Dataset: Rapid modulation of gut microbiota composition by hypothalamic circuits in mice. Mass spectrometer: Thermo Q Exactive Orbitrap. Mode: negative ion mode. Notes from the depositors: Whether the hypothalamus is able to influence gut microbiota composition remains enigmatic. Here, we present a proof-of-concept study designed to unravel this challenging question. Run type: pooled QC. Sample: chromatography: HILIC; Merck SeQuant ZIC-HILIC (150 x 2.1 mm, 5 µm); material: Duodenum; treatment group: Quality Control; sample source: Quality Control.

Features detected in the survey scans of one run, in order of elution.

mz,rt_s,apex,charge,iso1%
227.0932,1907,2.7e4,-,-
94.9726,1907,2.6e4,-,-
119.9871,1907,2.6e4,-,-
192.0677,1907,2.5e4,-,-
124.0417,1907,2.3e4,-,-
155.9951,1907,2.1e4,-,-
166.0552,1907,2.1e4,-,-
154.9294,1907,2.0e4,-,-
229.0890,1910,3.9e4,-,-
209.0673,1910,3.6e4,-,-
191.1083,1910,3.2e4,-,-
167.0110,1910,2.6e4,-,-
218.8764,1910,2.4e4,-,-
204.9325,1910,2.4e4,-,-
170.0471,1910,1.9e4,-,-
90.9856,1913,3.5e4,-,-
175.0619,1913,2.4e4,-,-
91.0272,1916,1.3e5,-,-
375.2757,1916,2.6e4,-,-
86.9973,1916,2.6e4,-,-
185.0573,1920,2.7e4,-,-
125.0258,1920,1.6e4,-,-
123.9357,1923,2.5e4,-,-
154.9199,1923,1.7e4,-,-
82.9724,1926,4.0e5,-,-
112.9917,1926,7.8e4,-,-
146.9742,1926,7.1e4,-,-
266.1508,1926,3.4e4,-,-
91.0217,1926,2.8e4,-,-
98.9077,1926,2.7e4,-,-
190.0268,1929,2.7e4,-,-
128.9955,1929,2.0e4,-,-
66.0097,1933,4.6e5,-,-
112.9829,1933,5.5e4,-,-
347.8612,1933,3.2e4,-,-
225.9543,1933,2.3e4,-,-
92.0106,1936,3.8e4,-,-
189.0780,1939,3.2e4,-,-
135.0519,1942,2.8e4,-,-
157.0518,1942,2.4e4,-,-
170.9785,1942,2.2e4,-,-
180.0345,1946,2.1e4,-,-
62.9925,1946,2.0e4,-,-
146.0220,1946,1.6e4,-,-
254.0152,1949,5.2e4,-,-
144.0314,1949,2.9e4,-,-
90.9850,1949,2.3e4,-,-
84.0288,1949,2.1e4,-,-
90.9879,1949,1.9e4,-,-
236.0053,1952,2.7e4,-,-
267.0209,1952,2.2e4,-,-
132.0216,1952,1.7e4,-,-
90.9805,1955,1.4e5,-,-
182.9217,1955,7.8e4,-,-
205.8402,1955,2.5e4,-,-
112.0054,1955,2.2e4,-,-
146.9195,1955,1.7e4,-,-
219.0149,1959,3.5e4,-,-
99.9268,1959,3.5e4,-,-
117.9300,1959,2.7e4,-,-
247.9887,1959,2.4e4,-,-
178.8437,1962,2.6e4,-,-
204.9741,1962,2.4e4,-,-
133.9966,1962,1.9e4,-,-
